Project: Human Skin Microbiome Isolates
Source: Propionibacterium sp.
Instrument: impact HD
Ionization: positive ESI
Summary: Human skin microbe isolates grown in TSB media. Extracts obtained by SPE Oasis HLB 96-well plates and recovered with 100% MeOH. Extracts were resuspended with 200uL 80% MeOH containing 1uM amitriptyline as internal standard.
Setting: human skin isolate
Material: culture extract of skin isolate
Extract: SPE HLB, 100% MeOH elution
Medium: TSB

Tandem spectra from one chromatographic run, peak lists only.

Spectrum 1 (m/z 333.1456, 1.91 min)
ProductMz	Relative intensity
101.0412	8
118.0376	7
132.0544	9
144.0556	11
146.0355	50
159.0684	28
170.0381	5
188.0502	100
189.0538	10
205.0782	8

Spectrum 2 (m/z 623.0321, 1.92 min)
ProductMz	Relative intensity
331.9438	13
393.9628	24
413.9704	15
415.9663	14
455.9826	19
475.9890	20
477.9850	38
540.0034	100
558.0150	32
623.0314	90

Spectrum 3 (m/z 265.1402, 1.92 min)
ProductMz	Relative intensity
70.0298	7
72.0462	23
91.0224	5
103.0246	14
110.0408	8
116.0421	10
120.0532	100
121.0567	6
146.0725	22
166.0638	6

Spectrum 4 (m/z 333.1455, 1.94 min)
ProductMz	Relative intensity
101.0409	8
118.0373	7
132.0547	9
144.0557	14
146.0354	51
159.0685	28
170.0383	6
188.0501	100
189.0536	8
205.0780	9

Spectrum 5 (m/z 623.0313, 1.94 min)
ProductMz	Relative intensity
331.9434	13
393.9637	25
413.9704	17
415.9646	14
455.9812	20
475.9895	22
477.9845	41
540.0034	100
558.0142	34
623.0312	86

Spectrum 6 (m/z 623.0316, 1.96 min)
ProductMz	Relative intensity
331.9435	14
393.9633	24
413.9701	17
415.9668	15
455.9827	20
475.9896	24
477.9850	42
540.0041	100
558.0150	33
623.0309	82

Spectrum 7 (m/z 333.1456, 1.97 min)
ProductMz	Relative intensity
101.0412	9
118.0371	6
132.0549	8
144.0559	9
146.0355	48
159.0685	27
170.0386	5
188.0501	100
189.0529	9
205.0771	8

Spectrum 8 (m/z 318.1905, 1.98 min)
ProductMz	Relative intensity
72.0463	19
84.0476	7
86.0636	10
91.0231	4
110.0422	4
114.0625	23
129.0753	16
136.0497	13
159.0896	100
160.0943	6

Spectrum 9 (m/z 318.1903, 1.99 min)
ProductMz	Relative intensity
72.0465	14
84.0479	6
86.0640	10
87.0244	5
114.0634	19
129.0755	13
136.0499	12
147.0521	5
159.0896	100
160.0933	5

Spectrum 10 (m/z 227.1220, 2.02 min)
ProductMz	Relative intensity
86.0277	76
114.0265	39
114.0628	32
125.0441	100
136.0861	37
153.0789	27
153.1145	25
170.0465	33
181.0758	62
227.1217	85

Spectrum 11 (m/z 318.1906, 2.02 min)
ProductMz	Relative intensity
70.0301	8
72.0464	19
84.0484	9
86.0639	9
110.0424	7
114.0630	26
120.0533	6
129.0752	14
136.0504	10
159.0898	100

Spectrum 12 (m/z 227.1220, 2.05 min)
ProductMz	Relative intensity
86.0278	61
114.0265	32
114.0630	27
125.0440	100
136.0862	28
153.0784	24
170.0464	27
181.0759	64
199.1245	22
227.1216	65

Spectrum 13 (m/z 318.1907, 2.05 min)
ProductMz	Relative intensity
70.0309	6
72.0464	16
84.0482	8
86.0637	10
87.0228	4
114.0630	22
129.0759	17
136.0500	13
159.0896	100
160.0901	6

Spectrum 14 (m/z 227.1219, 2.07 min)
ProductMz	Relative intensity
86.0279	62
86.0642	20
114.0266	28
114.0630	27
125.0441	100
136.0863	29
153.0790	27
170.0465	25
181.0760	91
227.1215	60

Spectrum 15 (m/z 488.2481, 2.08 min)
ProductMz	Relative intensity
70.0306	39
120.0531	57
147.0519	74
183.1284	59
217.1154	52
244.1132	100
245.1144	39
341.1723	79
342.1755	47
357.2038	33

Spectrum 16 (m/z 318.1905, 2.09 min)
ProductMz	Relative intensity
72.0461	16
84.0485	7
86.0644	7
87.0228	4
114.0633	18
120.0534	6
129.0757	15
136.0494	9
159.0896	100
160.0933	7

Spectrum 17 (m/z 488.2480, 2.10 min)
ProductMz	Relative intensity
70.0303	36
104.0237	25
120.0528	54
147.0519	69
183.1285	52
217.1150	50
244.1135	100
245.1144	42
341.1720	77
342.1740	40

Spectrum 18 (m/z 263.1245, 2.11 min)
ProductMz	Relative intensity
70.0304	10
84.0490	5
103.0242	18
110.0421	8
116.0428	18
120.0532	100
121.0558	5
136.0512	5
146.0713	22
192.0818	8

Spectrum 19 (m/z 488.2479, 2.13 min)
ProductMz	Relative intensity
70.0303	29
104.0231	25
120.0528	47
147.0519	67
183.1276	57
217.1149	40
244.1135	100
245.1130	37
341.1713	64
342.1745	38

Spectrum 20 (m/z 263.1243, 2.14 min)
ProductMz	Relative intensity
70.0302	8
84.0482	6
103.0244	15
110.0425	9
116.0422	18
120.0531	100
121.0560	5
129.0759	5
146.0723	22
192.0817	5

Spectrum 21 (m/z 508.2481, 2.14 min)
ProductMz	Relative intensity
86.0640	15
110.0423	100
127.0600	12
129.0757	16
155.0579	17
209.0849	13
227.0971	51
391.2002	33
419.1964	19
508.2465	44

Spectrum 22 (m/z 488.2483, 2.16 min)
ProductMz	Relative intensity
70.0302	32
120.0533	56
147.0522	68
183.1277	47
211.1252	20
217.1158	50
244.1133	100
245.1138	36
341.1713	65
342.1751	34

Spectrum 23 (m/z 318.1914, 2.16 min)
ProductMz	Relative intensity
72.0465	16
84.0482	2
86.0642	5
87.0236	4
114.0631	21
129.0759	4
132.0755	3
136.0491	3
159.0895	100
160.0927	6

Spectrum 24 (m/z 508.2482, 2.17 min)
ProductMz	Relative intensity
110.0423	100
127.0602	12
129.0755	13
155.0573	23
171.0547	16
209.0839	11
227.0964	51
391.2016	28
419.1952	18
508.2475	33

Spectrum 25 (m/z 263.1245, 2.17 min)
ProductMz	Relative intensity
70.0304	10
84.0479	6
103.0243	13
110.0419	5
116.0421	22
120.0532	100
121.0563	5
136.0495	4
146.0724	14
192.0842	4

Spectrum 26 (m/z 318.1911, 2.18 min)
ProductMz	Relative intensity
70.0301	3
72.0462	17
86.0644	7
87.0233	5
110.0426	2
114.0630	20
129.0759	2
159.0897	100
160.0929	5
187.0871	3

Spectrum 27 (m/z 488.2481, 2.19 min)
ProductMz	Relative intensity
70.0304	31
104.0231	24
120.0533	57
147.0522	65
183.1284	49
217.1156	46
244.1133	100
245.1142	35
341.1720	67
342.1751	40

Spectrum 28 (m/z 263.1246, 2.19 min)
ProductMz	Relative intensity
70.0301	11
84.0481	8
86.0643	4
103.0248	10
110.0425	6
116.0430	22
120.0532	100
121.0570	7
146.0726	9
209.1109	4

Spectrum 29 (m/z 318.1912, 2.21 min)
ProductMz	Relative intensity
72.0463	19
84.0479	3
86.0641	5
87.0228	4
114.0629	20
129.0754	3
132.0760	3
159.0896	100
160.0926	6
187.0877	3

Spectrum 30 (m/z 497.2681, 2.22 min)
ProductMz	Relative intensity
70.0304	22
127.0599	44
129.0758	12
143.0563	8
155.0577	65
171.0550	9
213.0684	14
230.0965	100
231.0998	12
244.1133	10

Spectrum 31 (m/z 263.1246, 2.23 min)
ProductMz	Relative intensity
70.0303	12
84.0482	10
86.0639	6
103.0245	15
110.0422	6
116.0426	20
120.0530	100
121.0565	5
146.0714	6
209.1101	5

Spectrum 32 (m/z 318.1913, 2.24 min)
ProductMz	Relative intensity
70.0300	3
72.0462	19
84.0483	3
86.0642	8
87.0235	5
110.0421	3
114.0633	21
129.0756	4
159.0897	100
160.0923	6

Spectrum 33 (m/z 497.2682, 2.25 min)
ProductMz	Relative intensity
70.0302	22
86.0640	12
127.0597	46
129.0755	22
155.0575	69
171.0547	11
213.0686	18
230.0964	100
231.0991	15
244.1141	13

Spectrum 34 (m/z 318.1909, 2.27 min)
ProductMz	Relative intensity
70.0303	3
72.0465	15
84.0487	4
86.0641	6
87.0232	4
110.0431	3
114.0630	20
129.0759	5
159.0896	100
160.0932	5

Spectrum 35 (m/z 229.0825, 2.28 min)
ProductMz	Relative intensity
70.0305	5
115.0259	4
125.0441	50
130.0389	5
143.0481	13
153.0786	12
158.0731	18
168.0585	7
181.0762	100
183.0709	48

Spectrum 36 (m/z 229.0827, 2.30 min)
ProductMz	Relative intensity
70.0304	6
115.0257	4
125.0439	50
143.0479	6
153.0784	10
158.0734	9
168.0576	4
181.0759	100
182.0783	6
183.0709	39

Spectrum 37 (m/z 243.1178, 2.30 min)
ProductMz	Relative intensity
70.0300	19
84.0119	100
84.0479	10
86.0644	76
98.9451	23
104.0229	11
110.0427	20
120.0530	43
130.0238	17
132.0758	16

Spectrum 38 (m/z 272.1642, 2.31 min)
ProductMz	Relative intensity
70.0304	17
84.0483	27
86.0639	14
116.0428	35
129.0758	100
184.0551	23
202.0666	13
216.1162	22
256.1501	9
267.1564	10

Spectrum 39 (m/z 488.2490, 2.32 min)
ProductMz	Relative intensity
70.0303	35
104.0232	47
147.0520	92
183.1284	100
201.0860	39
211.1256	38
244.1135	53
260.1458	38
342.1748	53
357.2043	43

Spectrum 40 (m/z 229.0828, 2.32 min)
ProductMz	Relative intensity
70.0300	5
84.0120	3
115.0255	3
125.0441	49
143.0480	3
153.0788	12
181.0760	100
182.0791	5
183.0710	42
184.0740	3

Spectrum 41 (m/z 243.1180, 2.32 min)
ProductMz	Relative intensity
70.0306	27
84.0118	100
84.0489	13
86.0642	57
98.9444	17
110.0423	24
120.0526	51
130.0233	20
132.0749	11
227.0681	31

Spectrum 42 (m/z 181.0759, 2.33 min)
ProductMz	Relative intensity
70.0306	16
84.0117	10
98.0326	9
98.9448	6
121.0473	8
125.0440	100
126.0465	9
135.0660	29
153.0791	13
181.0761	95

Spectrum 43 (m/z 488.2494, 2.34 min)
ProductMz	Relative intensity
104.0232	46
147.0519	88
183.1285	100
201.0862	39
211.1255	34
229.0833	32
244.1137	45
260.1454	35
342.1747	50
357.2038	40

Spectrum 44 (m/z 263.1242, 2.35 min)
ProductMz	Relative intensity
70.0303	15
84.0480	7
103.0243	15
110.0423	5
116.0424	21
120.0532	100
121.0562	5
129.0755	4
170.0457	3
170.0732	3

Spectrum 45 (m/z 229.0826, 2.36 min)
ProductMz	Relative intensity
70.0306	5
115.0263	8
125.0441	44
142.0405	5
153.0782	9
181.0761	89
182.0784	7
183.0708	100
184.0743	10
229.0795	5

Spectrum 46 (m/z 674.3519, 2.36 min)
ProductMz	Relative intensity
129.0760	4
147.0521	12
155.0580	4
171.0554	5
233.1119	13
244.1135	100
245.1163	13
261.1095	8
504.2411	15
505.2447	5

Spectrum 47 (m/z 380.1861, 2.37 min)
ProductMz	Relative intensity
70.0304	18
84.0118	15
130.0235	59
147.0520	33
183.1284	14
255.0938	17
272.1216	100
273.1242	14
315.1663	55
375.1723	37

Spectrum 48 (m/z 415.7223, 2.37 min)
ProductMz	Relative intensity
70.0303	21
129.0759	15
136.0499	21
143.0932	54
175.0975	37
226.1019	22
233.1120	56
383.1961	29
400.2225	100
401.2251	20

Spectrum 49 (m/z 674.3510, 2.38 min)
ProductMz	Relative intensity
70.0302	5
147.0520	11
171.0544	5
233.1121	14
244.1134	100
245.1160	13
261.1084	8
407.1856	5
504.2419	18
505.2456	6

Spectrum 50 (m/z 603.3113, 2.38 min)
ProductMz	Relative intensity
70.0304	6
136.0504	10
147.0520	18
169.1110	13
197.1090	19
233.1122	7
244.1133	100
245.1165	15
407.1855	9
603.3124	18

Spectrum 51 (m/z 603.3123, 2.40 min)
ProductMz	Relative intensity
70.0303	6
136.0502	10
147.0520	18
169.1116	13
197.1090	19
233.1121	8
244.1134	100
245.1165	14
407.1856	9
603.3123	18

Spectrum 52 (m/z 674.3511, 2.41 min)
ProductMz	Relative intensity
70.0303	4
147.0522	13
233.1118	15
244.1135	100
245.1162	14
261.1091	8
268.1517	5
407.1860	4
504.2420	17
505.2446	6

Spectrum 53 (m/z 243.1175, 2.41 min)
ProductMz	Relative intensity
70.0303	12
84.0116	100
84.0488	18
86.0648	60
105.0401	10
120.0532	33
122.9994	11
129.0759	10
132.0764	19
227.0683	41

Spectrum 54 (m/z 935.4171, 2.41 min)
ProductMz	Relative intensity
203.0839	31
269.1109	29
284.1107	33
287.1228	34
486.2149	100
487.2183	24
649.2838	18
733.3163	51
734.3221	20
935.4159	38

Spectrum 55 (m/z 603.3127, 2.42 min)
ProductMz	Relative intensity
70.0304	8
136.0498	11
147.0519	20
169.1112	14
197.1089	20
233.1120	8
244.1134	100
245.1163	14
407.1852	8
603.3123	16

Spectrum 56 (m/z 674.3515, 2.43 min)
ProductMz	Relative intensity
70.0302	4
147.0520	11
233.1119	13
244.1134	100
245.1164	13
261.1086	8
268.1507	5
407.1860	5
504.2411	17
505.2441	5

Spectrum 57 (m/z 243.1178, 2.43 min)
ProductMz	Relative intensity
84.0120	100
84.0487	26
86.0643	76
98.9446	26
110.0433	18
120.0524	43
122.9986	17
166.0464	15
199.0702	16
227.0681	69

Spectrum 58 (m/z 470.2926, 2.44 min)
ProductMz	Relative intensity
70.0305	26
86.0642	29
127.0599	16
129.0756	24
130.0235	23
147.0517	68
183.1285	100
211.1256	55
260.1456	26
357.2034	36

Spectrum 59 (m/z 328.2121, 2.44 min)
ProductMz	Relative intensity
70.0303	35
72.0461	7
84.0479	8
86.0646	7
110.0421	8
129.0756	11
136.0505	11
169.1117	7
229.1373	100
230.1411	8

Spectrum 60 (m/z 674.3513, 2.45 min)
ProductMz	Relative intensity
70.0303	5
147.0519	13
227.0860	5
233.1121	15
244.1133	100
245.1161	14
261.1087	8
268.1519	5
504.2413	16
505.2447	5

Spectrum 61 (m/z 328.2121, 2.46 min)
ProductMz	Relative intensity
70.0303	36
84.0484	6
86.0640	6
110.0427	8
120.0536	7
129.0761	10
136.0503	9
169.1114	9
229.1375	100
230.1397	9

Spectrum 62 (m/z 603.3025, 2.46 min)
ProductMz	Relative intensity
70.0303	23
147.0519	60
171.0545	45
183.1283	100
211.1257	42
219.0625	26
244.1132	58
247.0591	20
260.1457	25
357.2039	62

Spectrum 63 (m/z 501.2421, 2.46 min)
ProductMz	Relative intensity
70.0303	16
127.0598	12
129.0759	20
130.0237	12
147.0518	48
155.0582	12
187.0659	16
227.0851	12
244.1133	100
245.1160	14

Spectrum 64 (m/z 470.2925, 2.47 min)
ProductMz	Relative intensity
70.0305	55
86.0280	63
86.0641	60
129.0755	100
136.0503	59
147.0524	64
171.0544	65
183.1279	97
189.0666	75
211.1261	57

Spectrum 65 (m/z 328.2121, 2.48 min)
ProductMz	Relative intensity
70.0302	43
72.0462	9
84.0483	8
86.0644	7
110.0423	8
129.0757	11
169.1114	9
183.1289	6
229.1376	100
230.1408	8

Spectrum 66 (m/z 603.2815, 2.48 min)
ProductMz	Relative intensity
70.0303	24
147.0521	57
171.0545	44
183.1285	100
211.1257	42
219.0619	28
247.0586	22
260.1457	27
344.1176	20
357.2037	74

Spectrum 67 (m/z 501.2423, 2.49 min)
ProductMz	Relative intensity
70.0305	16
129.0758	19
130.0237	14
147.0521	45
155.0581	12
171.0546	11
187.0659	16
227.0865	12
244.1136	100
245.1162	16

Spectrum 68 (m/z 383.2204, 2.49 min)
ProductMz	Relative intensity
70.0305	18
86.0640	8
110.0425	7
116.0420	8
127.0599	92
128.0630	6
129.0756	8
155.0580	100
156.0604	7
215.1205	10

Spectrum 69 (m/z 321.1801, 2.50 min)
ProductMz	Relative intensity
70.0304	25
84.0483	51
110.0425	100
120.0531	46
129.0762	23
166.0387	32
223.1379	15
234.1082	15
251.1352	23
263.1242	28

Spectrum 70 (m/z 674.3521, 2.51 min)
ProductMz	Relative intensity
147.0521	12
227.0858	4
233.1119	14
244.1133	100
245.1163	14
261.1086	8
268.1514	5
407.1858	5
504.2415	17
505.2447	6

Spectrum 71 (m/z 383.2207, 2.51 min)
ProductMz	Relative intensity
70.0304	16
86.0641	6
116.0423	8
127.0599	99
128.0630	7
155.0579	100
156.0607	8
183.1283	4
215.1206	12
240.1542	6

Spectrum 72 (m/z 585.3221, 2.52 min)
ProductMz	Relative intensity
169.1114	26
171.0543	70
197.1088	30
226.1014	100
270.1302	31
325.1756	24
339.1922	27
416.2080	24
486.2519	47
585.3230	35

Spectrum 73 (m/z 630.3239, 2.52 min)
ProductMz	Relative intensity
129.0758	8
147.0520	17
217.1013	11
240.1185	8
244.1134	100
245.1156	16
369.1835	8
391.1898	9
411.2535	9
630.3246	23

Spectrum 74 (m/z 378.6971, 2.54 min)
ProductMz	Relative intensity
70.0304	28
84.0482	30
110.0425	88
127.0599	30
129.0758	77
155.0582	38
166.0387	42
234.1069	25
251.1348	40
263.1244	100

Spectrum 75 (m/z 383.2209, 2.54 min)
ProductMz	Relative intensity
70.0304	16
86.0641	7
116.0426	7
127.0599	100
128.0630	7
155.0579	95
156.0607	7
215.1210	21
240.1543	5
272.1465	5

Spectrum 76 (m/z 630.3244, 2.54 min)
ProductMz	Relative intensity
129.0760	12
147.0520	18
197.1088	14
217.1006	23
244.1132	100
245.1157	17
312.1802	17
318.1545	11
411.2534	18
630.3243	23

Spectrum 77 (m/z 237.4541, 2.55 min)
ProductMz	Relative intensity
70.0305	30
84.0491	55
93.0137	10
98.9456	11
103.0247	37
110.0424	100
120.0535	68
129.0756	43
176.0978	16
209.0717	12

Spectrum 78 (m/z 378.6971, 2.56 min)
ProductMz	Relative intensity
70.0305	29
84.0485	35
110.0425	93
120.0534	19
129.0758	81
166.0387	44
223.1380	21
234.1071	26
251.1348	41
263.1243	100

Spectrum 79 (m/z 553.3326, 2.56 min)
ProductMz	Relative intensity
70.0304	6
147.0521	22
169.1113	4
183.1287	16
211.1259	26
227.0857	6
244.1134	100
245.1154	14
310.2010	4
553.3320	9

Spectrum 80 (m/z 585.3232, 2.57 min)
ProductMz	Relative intensity
148.0363	16
169.1115	21
171.0546	21
197.1091	30
198.1052	24
226.1017	100
325.1761	25
339.1924	28
486.2515	46
585.3224	34

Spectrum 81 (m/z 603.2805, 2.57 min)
ProductMz	Relative intensity
70.0303	25
129.0758	26
147.0523	57
171.0544	52
183.1286	100
211.1259	48
219.0624	26
260.1463	26
261.1091	23
357.2038	64

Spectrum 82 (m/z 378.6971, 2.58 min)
ProductMz	Relative intensity
70.0303	27
84.0483	35
110.0425	90
120.0534	18
129.0759	85
166.0387	44
223.1380	21
234.1077	25
251.1352	43
263.1247	100

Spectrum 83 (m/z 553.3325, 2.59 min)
ProductMz	Relative intensity
70.0304	5
130.0235	4
147.0522	21
183.1286	16
211.1259	25
212.1289	4
227.0860	7
244.1135	100
245.1161	14
553.3328	9

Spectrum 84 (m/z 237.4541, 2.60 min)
ProductMz	Relative intensity
70.0304	26
83.0270	12
84.0484	37
86.0648	18
93.0151	12
103.0237	24
110.0422	100
120.0528	71
129.0761	56
156.0538	12

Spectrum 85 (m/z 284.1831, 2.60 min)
ProductMz	Relative intensity
70.0303	46
84.0478	20
86.0642	32
129.0755	35
130.0599	30
147.0883	46
183.1283	45
211.1258	14
226.1373	15
244.1497	100

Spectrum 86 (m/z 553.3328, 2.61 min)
ProductMz	Relative intensity
70.0304	7
130.0237	5
147.0522	24
169.1115	4
183.1286	18
211.1259	26
227.0860	7
244.1134	100
245.1162	14
553.3319	8

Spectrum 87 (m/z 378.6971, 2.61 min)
ProductMz	Relative intensity
70.0302	27
84.0481	40
110.0423	94
120.0532	26
129.0759	92
166.0386	45
223.1378	20
234.1077	25
251.1349	42
263.1246	100

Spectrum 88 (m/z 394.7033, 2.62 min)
ProductMz	Relative intensity
84.0119	39
86.0643	60
102.0250	48
132.0759	69
197.1089	46
241.1136	94
243.1183	46
269.1103	49
286.1384	100
371.2319	98

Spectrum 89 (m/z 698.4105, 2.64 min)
ProductMz	Relative intensity
183.1286	46
211.1259	56
217.1006	68
268.1517	24
294.1689	22
312.1805	100
313.1837	19
318.1550	43
482.2932	22
528.3000	47

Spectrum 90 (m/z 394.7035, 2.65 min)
ProductMz	Relative intensity
84.0119	40
86.0644	75
102.0253	52
132.0757	67
197.1089	53
241.1130	95
243.1180	51
269.1103	50
286.1381	100
371.2312	93

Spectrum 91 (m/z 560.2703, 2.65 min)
ProductMz	Relative intensity
70.0303	9
120.0533	16
141.0774	27
169.0751	39
217.1156	8
245.0978	100
246.1011	14
316.1541	7
392.1735	9
560.2702	7

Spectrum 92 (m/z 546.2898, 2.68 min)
ProductMz	Relative intensity
70.0304	11
116.0426	12
136.0502	14
143.0932	13
233.1119	100
234.1153	17
261.1085	46
262.1110	9
279.1207	18
376.1778	15

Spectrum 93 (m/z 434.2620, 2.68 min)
ProductMz	Relative intensity
70.0302	13
129.0760	24
130.0234	15
147.0522	44
216.1165	17
227.0858	13
244.1135	100
245.1160	12
315.1913	13
428.2802	14

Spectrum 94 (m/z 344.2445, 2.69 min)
ProductMz	Relative intensity
69.0350	3
70.0306	2
86.0643	100
87.0678	5
185.1440	1
199.1612	32
200.1645	3
227.1586	3
229.1378	4
231.1531	10

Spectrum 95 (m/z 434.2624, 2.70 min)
ProductMz	Relative intensity
70.0301	19
120.0533	15
129.0760	46
147.0519	40
216.1166	18
244.1134	100
245.1157	14
247.0955	20
302.1381	18
428.2803	14

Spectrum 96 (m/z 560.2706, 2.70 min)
ProductMz	Relative intensity
70.0303	12
120.0533	18
129.0756	11
141.0772	27
169.0752	36
171.0543	9
217.1154	9
245.0979	100
246.1008	14
392.1741	8

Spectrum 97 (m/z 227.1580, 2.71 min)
ProductMz	Relative intensity
69.0343	8
70.0302	16
84.0469	9
86.0649	100
105.0410	21
120.0529	10
127.0578	7
137.0832	13
155.0938	9
163.0996	9

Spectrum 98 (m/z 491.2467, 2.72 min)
ProductMz	Relative intensity
70.0303	17
102.0250	5
120.0531	7
166.0638	9
181.0762	7
201.1041	19
229.1009	6
263.1245	100
264.1276	19
279.1202	7

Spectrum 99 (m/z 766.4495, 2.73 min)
ProductMz	Relative intensity
129.0758	51
169.1114	25
197.1087	27
268.1510	20
399.2526	37
564.3119	25
568.3074	15
635.3505	16
764.4333	47
766.4474	100

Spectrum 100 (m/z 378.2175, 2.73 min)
ProductMz	Relative intensity
70.0304	31
120.0533	100
127.0599	20
129.0758	31
147.0885	27
155.0580	75
183.1285	38
244.1500	96
252.1192	20
337.2130	37

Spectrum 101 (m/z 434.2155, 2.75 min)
ProductMz	Relative intensity
70.0304	23
84.0483	13
110.0424	56
120.0531	17
129.0759	60
176.0968	15
226.1014	13
251.1350	13
263.1245	100
264.1276	18

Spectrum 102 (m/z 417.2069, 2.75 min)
ProductMz	Relative intensity
70.0304	17
116.0424	12
120.0532	21
127.0600	100
128.0631	8
155.0580	89
156.0603	9
211.1257	30
217.1174	10
302.1546	6

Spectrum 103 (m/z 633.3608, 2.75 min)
ProductMz	Relative intensity
86.0643	14
130.0236	14
136.0502	20
147.0519	60
183.1286	100
211.1256	50
249.1444	20
260.1460	28
357.2041	83
358.2073	19

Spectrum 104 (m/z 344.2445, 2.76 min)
ProductMz	Relative intensity
70.0301	11
86.0640	100
110.0421	9
120.0528	16
129.0761	14
183.1282	9
187.1234	9
199.1606	21
229.1375	20
231.1541	8

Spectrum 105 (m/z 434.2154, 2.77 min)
ProductMz	Relative intensity
70.0303	27
84.0482	14
110.0425	57
120.0533	19
129.0759	60
176.0971	14
226.1014	13
251.1348	16
263.1245	100
264.1277	17

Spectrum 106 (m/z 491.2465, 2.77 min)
ProductMz	Relative intensity
70.0304	31
116.0428	11
136.0500	25
183.1284	28
201.1040	19
211.1259	24
233.1121	35
261.1088	15
263.1244	100
264.1275	18

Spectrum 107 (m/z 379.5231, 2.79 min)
ProductMz	Relative intensity
70.0304	19
84.0483	28
120.0533	100
129.0760	79
136.0503	25
181.1125	21
226.1379	36
240.1185	23
279.1204	18
301.1752	19

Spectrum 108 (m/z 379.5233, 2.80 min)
ProductMz	Relative intensity
84.0483	28
116.0426	18
120.0533	100
129.0760	78
136.0501	26
181.1128	23
226.1381	36
240.1183	24
279.1210	18
301.1754	19

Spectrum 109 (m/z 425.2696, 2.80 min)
ProductMz	Relative intensity
70.0304	33
86.0643	15
116.0427	27
155.0580	16
169.1114	100
183.1285	89
197.1089	49
211.1257	99
215.1208	18
310.2009	15

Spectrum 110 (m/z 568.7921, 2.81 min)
ProductMz	Relative intensity
84.0484	28
116.0424	56
129.0759	74
136.0501	54
226.1381	100
244.1132	31
245.1130	21
279.1207	42
389.1788	23
389.2090	21

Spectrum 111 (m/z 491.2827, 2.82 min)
ProductMz	Relative intensity
70.0304	13
136.0502	46
137.0534	5
183.1285	4
229.1379	100
230.1410	15
235.1279	15
236.1307	3
245.1131	3
263.1245	2

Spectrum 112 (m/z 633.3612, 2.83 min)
ProductMz	Relative intensity
183.1286	93
211.1259	100
242.1340	23
292.1169	76
293.1019	64
310.1284	55
339.1928	58
452.2817	23
520.2741	47
633.3609	71

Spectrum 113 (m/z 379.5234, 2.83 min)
ProductMz	Relative intensity
70.0304	19
84.0483	29
120.0533	100
129.0759	83
136.0503	25
181.1125	22
226.1382	36
240.1183	25
279.1208	19
301.1754	21

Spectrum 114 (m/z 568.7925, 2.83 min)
ProductMz	Relative intensity
84.0485	29
116.0426	57
129.0760	80
136.0502	50
226.1379	100
240.1181	18
245.1127	17
279.1208	40
389.1783	21
389.2090	20

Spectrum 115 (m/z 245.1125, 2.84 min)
ProductMz	Relative intensity
70.0302	16
98.0294	6
103.0244	9
120.0534	54
153.0424	15
154.0500	100
155.0536	5
172.0905	19
217.1160	6
245.1118	5

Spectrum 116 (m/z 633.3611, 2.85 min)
ProductMz	Relative intensity
86.0642	22
183.1285	95
211.1256	100
242.1338	21
292.1167	72
293.1014	61
310.1279	52
339.1928	55
520.2733	43
633.3597	59

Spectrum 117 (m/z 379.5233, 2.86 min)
ProductMz	Relative intensity
84.0482	32
116.0426	19
120.0532	100
129.0759	85
136.0500	27
181.1126	23
226.1379	37
240.1180	24
279.1203	18
301.1752	19

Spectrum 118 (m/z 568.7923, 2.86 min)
ProductMz	Relative intensity
84.0484	31
116.0424	58
129.0759	85
136.0503	58
226.1380	100
240.1178	21
245.1086	21
279.1203	40
389.1789	21
389.2090	20
